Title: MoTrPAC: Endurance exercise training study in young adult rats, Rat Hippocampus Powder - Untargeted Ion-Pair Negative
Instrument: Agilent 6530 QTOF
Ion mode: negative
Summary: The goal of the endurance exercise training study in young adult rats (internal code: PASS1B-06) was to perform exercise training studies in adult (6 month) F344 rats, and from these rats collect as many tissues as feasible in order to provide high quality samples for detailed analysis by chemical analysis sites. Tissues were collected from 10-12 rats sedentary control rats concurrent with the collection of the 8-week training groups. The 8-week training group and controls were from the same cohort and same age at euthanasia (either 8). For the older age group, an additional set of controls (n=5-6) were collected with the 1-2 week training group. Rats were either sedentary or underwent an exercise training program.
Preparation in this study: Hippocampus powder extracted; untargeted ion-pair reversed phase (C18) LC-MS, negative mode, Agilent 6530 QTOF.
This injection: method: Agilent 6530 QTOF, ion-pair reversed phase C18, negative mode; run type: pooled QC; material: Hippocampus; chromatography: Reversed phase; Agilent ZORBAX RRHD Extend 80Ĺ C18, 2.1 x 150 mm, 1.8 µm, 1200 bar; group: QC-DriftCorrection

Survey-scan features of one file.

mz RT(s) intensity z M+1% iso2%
590.901 374 1.3e3 - - -
153.869 374 1.3e3 - - -
1074.882 374 1.2e3 - - -
992.873 374 1.0e3 - - -
259.023 375 4.3e3 - - -
921.022 375 3.5e3 1 33 -
1018.999 375 2.5e3 1 39 -
899.039 375 2.0e3 1 35 -
872.913 375 1.8e3 - - -
976.906 375 1.7e3 - - -
1083.074 375 1.7e3 1 34 -
878.928 375 1.5e3 - - -
752.953 375 1.4e3 - - -
1034.966 375 1.2e3 1 45 -
1138.958 375 1.2e3 - - -
823.046 375 9.8e2 - - -
957.970 376 3.9e3 - - -
1061.092 376 3.8e3 1 41 -
1040.982 376 1.9e3 1 26 -
1181.049 376 1.5e3 - - -
915.005 376 1.2e3 1 45 -
998.890 376 1.0e3 - - -
654.978 376 9.9e2 - - -
1012.983 377 1.5e3 - - -
640.015 377 1.3e3 - - -
774.938 378 9.9e2 - - -
358.947 378 9.8e2 - - -
660.993 380 1.4e3 - - -
197.807 381 1.9e3 - - -
378.981 381 1.3e3 - - -
803.068 381 1.2e3 - - -
640.956 381 9.8e2 - - -
195.811 382 1.5e3 - - -
243.970 387 9.9e2 - - -
489.043 388 1.6e3 - - -
328.937 389 1.3e3 - - -
549.064 391 1.3e3 - - -
579.074 393 9.5e2 - - -
419.048 394 2.6e3 - - -
406.318 394 1.6e3 1 40 -
531.062 395 1.5e3 - - -
425.065 395 9.6e2 - - -
459.003 396 1.2e3 - - -
201.038 397 2.0e3 - - -
501.051 397 1.6e3 - - -
116.929 398 1.7e3 - - -
346.294 399 9.7e2 - - -
203.083 399 9.6e2 - - -
647.014 401 1.8e3 - - -
917.002 401 1.7e3 - - -
744.986 401 1.3e3 - - -
492.986 401 1.2e3 - - -
932.972 401 1.2e3 - - -
713.049 401 1.0e3 - - -
991.040 402 3.5e3 1 23 -
819.028 402 3.3e3 - - -
1038.950 402 2.9e3 1 34 -
259.023 402 2.7e3 - - -
453.018 402 2.1e3 - - -
942.930 402 1.8e3 - - -
1013.022 402 1.7e3 1 41 -
1110.994 402 1.6e3 - - -
471.001 402 1.6e3 - - -
866.938 402 1.5e3 - - -
985.016 402 1.4e3 - - -
1060.933 402 1.2e3 - - -
494.044 402 1.1e3 - - -
925.006 403 4.6e3 1 29 26
1112.989 403 3.9e3 1 27 -
918.993 403 3.8e3 1 37 -
897.009 403 3.7e3 1 28 -
797.046 403 3.3e3 - - -
1185.035 403 2.1e3 - - -
1194.996 403 2.0e3 - - -
1007.006 403 1.8e3 - - -
650.958 403 1.8e3 - - -
300.049 403 1.7e3 - - -
666.058 403 1.7e3 - - -
672.940 403 1.5e3 - - -
401.026 403 1.5e3 - - -
1188.983 403 1.4e3 - - -
938.978 403 1.2e3 - - -
1056.919 403 1.2e3 - - -
1104.986 403 1.1e3 - - -
595.022 403 1.1e3 - - -
1120.976 403 9.8e2 - - -
472.063 404 4.5e3 1 21 -
724.997 404 3.9e3 - - -
552.984 404 3.9e3 - - -
746.978 404 3.6e3 1 18 -
1022.984 404 3.5e3 1 28 20
78.960 404 3.4e3 - - -
1016.967 404 3.3e3 1 30 -
844.956 404 3.2e3 - - -
752.995 404 2.9e3 - - -
1075.038 404 2.5e3 - - -
440.991 404 2.1e3 - - -
822.970 404 2.1e3 - - -
1136.930 404 1.9e3 - - -
1069.020 404 1.8e3 - - -
1134.970 404 1.8e3 - - -
1179.019 404 1.6e3 - - -
742.968 404 1.4e3 - - -
764.949 404 1.4e3 - - -
350.978 404 1.4e3 - - -
1108.978 404 1.3e3 - - -
768.960 404 1.3e3 - - -
478.944 404 1.1e3 - - -
936.962 404 1.1e3 - - -
570.282 404 1.1e3 - - -
398.942 404 9.5e2 - - -
1119.001 405 2.1e3 - - -
386.985 405 2.0e3 - - -
570.954 405 1.9e3 - - -
1044.965 405 1.9e3 - - -
946.991 405 1.8e3 - - -
574.968 405 1.7e3 - - -
484.960 405 1.6e3 - - -
1142.939 405 1.4e3 - - -
1130.956 405 1.3e3 - - -
1051.949 405 1.3e3 - - -
341.005 405 1.2e3 - - -
770.919 405 1.2e3 - - -
664.993 405 1.1e3 - - -
461.047 405 1.1e3 - - -
656.975 406 4.0e3 - - -
850.973 406 3.3e3 - - -
654.118 406 1.8e3 - - -
754.956 406 1.5e3 - - -
848.111 406 1.3e3 - - -
776.934 406 1.1e3 - - -
482.103 407 3.9e3 - - -
872.952 407 1.8e3 - - -
678.956 407 1.7e3 - - -
1037.932 407 1.3e3 - - -
679.005 407 1.1e3 - - -
535.000 407 1.0e3 - - -
446.098 408 2.1e3 - - -
1002.006 408 1.1e3 - - -
948.947 410 1.6e3 - - -
964.917 410 1.3e3 - - -
611.043 410 1.1e3 - - -
986.031 411 3.8e3 1 47 -
830.996 411 3.1e3 - - -
994.978 411 3.0e3 - - -
998.987 411 2.7e3 - - -
905.992 411 1.4e3 - - -
1163.044 411 1.0e3 - - -
943.079 412 2.7e3 1 79 -
1134.073 412 2.3e3 - - -
639.039 412 2.2e3 - - -
967.054 412 1.8e3 - - -
961.045 412 1.7e3 - - -
406.002 415 4.5e3 - - -
981.176 415 2.9e3 - - -
1000.141 415 2.2e3 - - -
1078.188 415 2.1e3 - - -
935.111 415 1.7e3 - - -
498.059 415 1.5e3 - - -
1175.176 415 1.3e3 - - -
621.147 415 1.3e3 - - -
943.126 415 1.2e3 - - -
810.156 415 1.1e3 - - -
691.062 415 1.0e3 - - -
755.102 416 3.1e3 1 34 -
785.084 416 2.9e3 - - -
1037.200 416 2.7e3 - - -
658.126 416 2.7e3 1 58 -
746.040 416 2.6e3 - - -
730.111 416 2.5e3 1 39 -
957.096 416 2.4e3 - - -
936.196 416 2.2e3 - - -
1001.067 416 2.1e3 - - -
1070.179 416 2.0e3 - - -
875.089 416 2.0e3 - - -
753.179 416 1.7e3 - - -
1099.177 416 1.6e3 - - -
611.145 416 1.5e3 - - -
979.085 416 1.5e3 - - -
1135.113 416 1.2e3 - - -
694.065 416 1.2e3 - - -
995.132 416 1.1e3 - - -
799.961 416 1.1e3 - - -
222.981 416 1.0e3 - - -
1094.168 416 9.8e2 - - -
801.127 416 9.6e2 - - -
568.010 417 4.4e3 1 20 -
686.020 417 4.1e3 1 29 -
629.114 417 2.2e3 - - -
680.001 417 2.1e3 - - -
300.049 417 1.9e3 - - -
1075.108 417 1.8e3 - - -
861.076 417 1.7e3 - - -
963.113 417 1.7e3 - - -
244.961 417 1.6e3 - - -
807.063 417 1.5e3 - - -
1196.160 417 1.5e3 - - -
484.910 417 1.4e3 - - -
732.023 417 1.4e3 - - -
628.031 417 1.3e3 - - -
